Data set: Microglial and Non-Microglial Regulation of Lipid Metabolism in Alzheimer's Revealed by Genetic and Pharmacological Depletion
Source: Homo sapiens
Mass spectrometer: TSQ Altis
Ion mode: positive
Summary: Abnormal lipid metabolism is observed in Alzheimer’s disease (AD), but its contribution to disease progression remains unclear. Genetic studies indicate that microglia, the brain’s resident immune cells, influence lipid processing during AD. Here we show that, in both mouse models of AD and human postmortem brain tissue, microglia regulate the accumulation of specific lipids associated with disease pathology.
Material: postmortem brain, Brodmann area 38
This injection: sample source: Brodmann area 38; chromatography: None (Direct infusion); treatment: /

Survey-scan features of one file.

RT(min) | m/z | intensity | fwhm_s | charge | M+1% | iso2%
5.74 | 962.3 | 2.6e5 | 9 | - | - | -
5.74 | 913.1 | 2.5e5 | 7 | - | - | -
5.76 | 940.2 | 3.4e5 | 51 | - | - | -
5.76 | 879.2 | 3.2e5 | 7 | - | - | -
5.76 | 924.0 | 3.1e5 | 10 | 1 | 67 | -
5.76 | 803.1 | 3.0e5 | 6 | - | - | -
5.76 | 882.1 | 2.7e5 | 6 | - | - | -
5.77 | 914.2 | 3.2e5 | 44 | - | - | -
5.77 | 757.2 | 3.0e5 | 4 | - | - | -
5.77 | 952.0 | 1.9e5 | 6 | - | - | -
5.78 | 892.3 | 3.8e5 | 68 | - | - | -
5.78 | 943.9 | 3.4e5 | 9 | - | - | -
5.78 | 756.9 | 2.8e5 | 6 | - | - | -
5.78 | 956.0 | 1.8e5 | 10 | - | - | -
5.81 | 966.0 | 2.5e5 | 3 | - | - | -
6.48 | 928.0 | 3.8e5 | 44 | - | - | -
6.49 | 941.2 | 3.5e5 | 7 | - | - | -
6.49 | 878.0 | 3.3e5 | 10 | - | - | -
6.49 | 965.2 | 3.0e5 | 59 | - | - | -
6.49 | 908.0 | 2.6e5 | 54 | - | - | -
6.51 | 869.3 | 3.3e5 | 10 | - | - | -
6.51 | 880.9 | 3.1e5 | 5 | - | - | -
6.51 | 967.1 | 2.9e5 | 4 | - | - | -
6.51 | 864.2 | 2.9e5 | 8 | - | - | -
6.51 | 980.2 | 2.5e5 | 6 | - | - | -
6.52 | 926.2 | 2.5e5 | 6 | - | - | -
6.52 | 883.1 | 2.5e5 | 9 | - | - | -
6.52 | 982.2 | 2.4e5 | 15 | - | - | -
6.53 | 982.9 | 2.5e5 | 17 | - | - | -
6.53 | 996.1 | 2.2e5 | 5 | - | - | -
6.55 | 877.2 | 3.6e5 | 7 | - | - | -
6.55 | 961.9 | 3.4e5 | 11 | - | - | -
6.55 | 858.2 | 3.2e5 | 6 | - | - | -
6.55 | 921.1 | 3.1e5 | 18 | - | - | -
6.55 | 859.2 | 3.1e5 | 7 | - | - | -
6.55 | 843.9 | 2.8e5 | 10 | - | - | -
6.55 | 987.0 | 2.4e5 | 47 | - | - | -
6.56 | 922.2 | 3.5e5 | 58 | - | - | -
6.56 | 961.2 | 2.4e5 | 10 | - | - | -
6.57 | 935.2 | 2.9e5 | 7 | - | - | -
6.59 | 954.6 | 3.7e5 | 20 | - | - | -
6.59 | 905.1 | 3.6e5 | 11 | - | - | -
6.59 | 890.9 | 3.2e5 | 6 | - | - | -
6.59 | 990.8 | 3.1e5 | 55 | - | - | -
6.59 | 952.1 | 2.7e5 | 19 | - | - | -
6.59 | 919.2 | 2.7e5 | 5 | - | - | -
6.60 | 891.7 | 3.3e5 | 30 | - | - | -
6.60 | 857.8 | 3.2e5 | 13 | - | - | -
6.61 | 977.9 | 3.5e5 | 9 | - | - | -
6.61 | 867.8 | 3.3e5 | 14 | - | - | -
6.61 | 964.0 | 2.5e5 | 11 | - | - | -
6.63 | 906.1 | 2.9e5 | 9 | - | - | -
6.63 | 955.9 | 2.8e5 | 13 | - | - | -
6.63 | 885.8 | 2.6e5 | 63 | - | - | -
6.64 | 962.6 | 3.6e5 | 59 | - | - | -
6.64 | 872.0 | 3.4e5 | 16 | - | - | -
6.67 | 807.1 | 3.2e5 | 8 | - | - | -
6.67 | 977.4 | 2.6e5 | 14 | - | - | -
6.68 | 893.2 | 2.8e5 | 18 | - | - | -
6.69 | 901.0 | 3.4e5 | 7 | - | - | -
6.69 | 985.0 | 3.2e5 | 18 | - | - | -
6.69 | 872.7 | 3.1e5 | 19 | - | - | -
6.69 | 879.9 | 3.1e5 | 6 | - | - | -
6.71 | 896.4 | 3.5e5 | 7 | - | - | -
6.71 | 623.9 | 2.8e5 | 4 | - | - | -
6.71 | 926.1 | 2.5e5 | 12 | - | - | -
6.72 | 995.5 | 3.2e5 | 68 | - | - | -
6.72 | 968.1 | 3.0e5 | 17 | - | - | -
6.72 | 966.9 | 3.0e5 | 6 | - | - | -
6.73 | 628.0 | 3.7e5 | 10 | - | - | -
6.73 | 974.0 | 3.3e5 | 23 | - | - | -
6.73 | 827.0 | 3.1e5 | 12 | - | - | -
6.73 | 941.6 | 2.8e5 | 7 | - | - | -
6.75 | 943.3 | 3.6e5 | 29 | - | - | -
6.75 | 645.9 | 3.2e5 | 6 | - | - | -
6.75 | 882.0 | 2.7e5 | 6 | - | - | -
6.75 | 755.9 | 2.4e5 | 5 | - | - | -
6.76 | 912.6 | 3.8e5 | 13 | - | - | -
6.76 | 696.6 | 3.1e5 | 11 | - | - | -
6.77 | 950.1 | 3.8e5 | 20 | - | - | -
6.77 | 920.6 | 3.8e5 | 5 | - | - | -
6.77 | 905.8 | 3.7e5 | 3 | 1 | 66 | -
6.77 | 993.9 | 3.4e5 | 18 | - | - | -
6.77 | 935.2 | 3.2e5 | 6 | - | - | -
6.79 | 922.3 | 3.7e5 | 11 | - | - | -
6.79 | 974.7 | 3.1e5 | 7 | - | - | -
6.80 | 956.8 | 3.6e5 | 30 | - | - | -
6.80 | 891.2 | 3.6e5 | 14 | - | - | -
6.80 | 990.4 | 2.9e5 | 14 | - | - | -
6.81 | 844.3 | 3.5e5 | 8 | - | - | -
6.81 | 948.2 | 3.2e5 | 8 | - | - | -
6.83 | 997.5 | 3.6e5 | 19 | - | - | -
6.83 | 991.6 | 3.4e5 | 65 | - | - | -
6.84 | 898.2 | 3.7e5 | 8 | - | - | -
6.84 | 868.2 | 3.5e5 | 7 | - | - | -
6.85 | 974.3 | 3.4e5 | 10 | - | - | -
6.85 | 953.1 | 2.9e5 | 10 | - | - | -
6.85 | 927.1 | 2.0e5 | 7 | - | - | -
6.87 | 978.9 | 3.8e5 | 25 | - | - | -
6.88 | 870.0 | 3.1e5 | 6 | - | - | -
6.89 | 987.8 | 2.5e5 | 5 | - | - | -
